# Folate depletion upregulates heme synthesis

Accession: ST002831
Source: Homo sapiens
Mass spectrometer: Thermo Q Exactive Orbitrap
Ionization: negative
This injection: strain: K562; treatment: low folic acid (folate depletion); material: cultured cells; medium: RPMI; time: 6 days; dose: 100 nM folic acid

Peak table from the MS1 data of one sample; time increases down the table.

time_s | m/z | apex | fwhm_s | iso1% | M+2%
335 | 80.014 | 2.2e5 | 19 | - | -
335 | 201.017 | 1.9e5 | 39 | - | -
335 | 104.035 | 1.4e5 | 22 | - | -
335 | 399.068 | 1.2e5 | 39 | - | -
335 | 97.017 | 1.1e5 | 32 | - | -
335 | 157.027 | 1.1e5 | 39 | - | -
335 | 84.009 | 7.9e4 | 22 | - | -
338 | 96.993 | 2.8e5 | 37 | - | -
338 | 156.037 | 2.0e5 | 35 | - | -
338 | 156.036 | 1.5e5 | 39 | - | -
338 | 200.096 | 1.3e5 | 32 | - | -
338 | 419.094 | 1.2e5 | 21 | - | -
340 | 200.029 | 5.5e5 | 26 | - | -
340 | 646.040 | 1.4e5 | 27 | - | -
340 | 142.010 | 9.0e4 | 37 | - | -
340 | 124.008 | 8.2e4 | 9 | - | -
340 | 401.075 | 7.8e4 | 17 | - | -
342 | 327.036 | 8.1e5 | 4 | 13 | -
342 | 200.011 | 4.8e5 | 37 | - | -
342 | 158.034 | 2.7e5 | 35 | - | -
342 | 385.041 | 1.6e5 | 3 | - | -
342 | 189.976 | 1.2e5 | 39 | - | -
342 | 389.084 | 1.0e5 | 30 | 22 | -
342 | 168.997 | 8.9e4 | 41 | - | -
342 | 184.061 | 8.0e4 | 17 | - | -
346 | 200.030 | 5.0e5 | 20 | - | -
346 | 200.033 | 1.7e5 | 33 | - | -
346 | 275.088 | 1.1e5 | 35 | 25 | -
346 | 476.116 | 9.3e4 | 38 | - | -
348 | 190.035 | 1.2e5 | 15 | - | -
348 | 199.942 | 7.5e4 | 11 | - | -
351 | 171.041 | 2.1e5 | 13 | - | -
351 | 425.034 | 8.8e4 | 27 | - | -
351 | 130.092 | 8.7e4 | 9 | - | -
352 | 362.036 | 8.3e4 | 29 | - | -
353 | 161.009 | 4.9e5 | 41 | 8 | -
353 | 192.088 | 2.3e5 | 13 | - | -
353 | 111.020 | 2.2e5 | 33 | - | -
353 | 391.063 | 1.5e5 | 24 | - | -
355 | 130.092 | 9.5e4 | 9 | - | -
